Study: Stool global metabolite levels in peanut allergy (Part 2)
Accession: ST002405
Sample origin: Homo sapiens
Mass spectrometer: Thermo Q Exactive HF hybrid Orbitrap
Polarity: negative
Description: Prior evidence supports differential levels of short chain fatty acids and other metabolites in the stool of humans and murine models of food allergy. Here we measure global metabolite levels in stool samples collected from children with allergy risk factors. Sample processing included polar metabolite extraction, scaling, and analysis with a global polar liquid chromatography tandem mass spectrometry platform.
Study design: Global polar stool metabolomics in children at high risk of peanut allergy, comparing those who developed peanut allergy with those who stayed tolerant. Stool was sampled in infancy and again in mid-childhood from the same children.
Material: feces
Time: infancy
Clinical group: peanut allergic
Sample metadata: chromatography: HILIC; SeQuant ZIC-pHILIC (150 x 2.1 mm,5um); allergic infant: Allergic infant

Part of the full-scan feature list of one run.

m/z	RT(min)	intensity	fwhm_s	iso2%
757.252	7.76	2.8e5	40	-
129.011	7.76	2.7e5	12	-
137.550	7.76	2.5e5	8	-
399.189	7.76	2.3e5	17	-
466.204	7.76	2.0e5	15	-
113.035	7.76	1.9e5	10	-
352.126	7.76	1.6e5	9	-
143.046	7.76	1.6e5	18	-
128.054	7.76	1.5e5	9	-
127.719	7.76	1.5e5	9	-
107.886	7.76	1.5e5	12	-
127.978	7.76	1.3e5	10	-
132.092	7.76	1.1e5	19	-
77.947	7.76	8.8e4	16	-
128.091	7.76	8.5e4	15	-
77.848	7.76	6.5e4	24	-
218.066	7.76	6.4e4	20	-
358.162	7.76	5.7e4	15	-
269.041	7.79	4.3e5	14	-
396.116	7.79	3.8e5	12	-
224.093	7.79	2.4e5	15	-
404.167	7.79	2.4e5	22	-
443.214	7.79	2.3e5	17	-
290.125	7.79	2.1e5	33	-
128.351	7.79	1.6e5	10	-
281.114	7.79	1.6e5	17	-
215.055	7.79	1.5e5	16	-
116.071	7.79	1.5e5	9	-
263.077	7.79	1.4e5	7	-
308.148	7.79	1.4e5	14	-
134.048	7.79	7.4e4	10	-
328.114	7.79	7.1e4	9	-
275.088	7.79	7.0e4	13	-
70.695	7.79	6.4e4	17	-
288.073	7.79	6.1e4	21	-
149.045	7.81	3.9e5	19	-
331.114	7.81	3.8e5	10	-
362.063	7.81	2.2e5	7	-
429.199	7.81	2.0e5	17	-
173.081	7.81	1.8e5	16	-
162.056	7.81	1.7e5	14	-
617.304	7.81	1.5e5	12	-
287.104	7.81	1.4e5	10	-
352.151	7.81	7.3e4	10	-
107.881	7.81	6.6e4	15	-
77.945	7.81	6.5e4	20	-
77.940	7.81	6.3e4	30	-
121.788	7.81	6.1e4	18	-
360.078	7.85	4.1e5	27	-
265.067	7.85	3.7e5	7	-
139.021	7.85	2.1e5	10	-
226.057	7.85	1.9e5	13	-
263.041	7.85	1.8e5	14	-
344.146	7.85	1.4e5	17	-
202.047	7.85	1.1e5	12	-
290.136	7.85	1.0e5	10	-
121.040	7.85	9.8e4	5	-
86.363	7.85	5.9e4	34	-
409.125	7.87	4.1e5	10	-
307.084	7.87	2.8e5	12	-
209.093	7.87	2.7e5	17	-
113.023	7.87	2.6e5	12	-
202.021	7.87	2.2e5	9	-
101.023	7.87	2.1e5	19	-
189.593	7.87	1.6e5	17	-
230.080	7.87	1.5e5	13	-
145.050	7.87	1.4e5	20	-
472.110	7.87	1.2e5	21	-
373.161	7.87	1.1e5	20	-
277.093	7.87	9.5e4	9	-
175.024	7.90	3.7e5	24	-
266.089	7.90	2.7e5	23	-
278.088	7.90	2.0e5	14	-
290.088	7.90	2.0e5	22	-
226.036	7.90	1.8e5	10	-
335.146	7.90	1.5e5	16	-
95.060	7.90	1.2e5	17	-
230.067	7.90	1.0e5	17	-
206.099	7.90	1.0e5	12	-
383.157	7.90	9.3e4	12	-
162.048	7.90	8.7e4	14	-
156.066	7.90	7.4e4	7	-
212.041	7.90	6.0e4	13	-
223.083	7.93	3.4e5	22	-
366.140	7.93	3.3e5	12	-
151.040	7.93	2.3e5	25	-
320.103	7.93	1.8e5	10	-
75.008	7.93	1.2e5	19	-
370.114	7.93	1.2e5	12	-
461.167	7.93	8.6e4	8	-
122.024	7.93	6.7e4	12	-
163.097	7.96	3.8e5	12	-
305.070	7.96	2.8e5	14	-
202.019	7.96	1.9e5	14	-
166.054	7.96	1.9e5	12	-
176.056	7.96	1.7e5	22	-
264.055	7.96	1.2e5	12	-
371.119	7.96	1.2e5	21	-
191.534	7.96	1.1e5	12	-
226.515	7.96	1.1e5	12	-
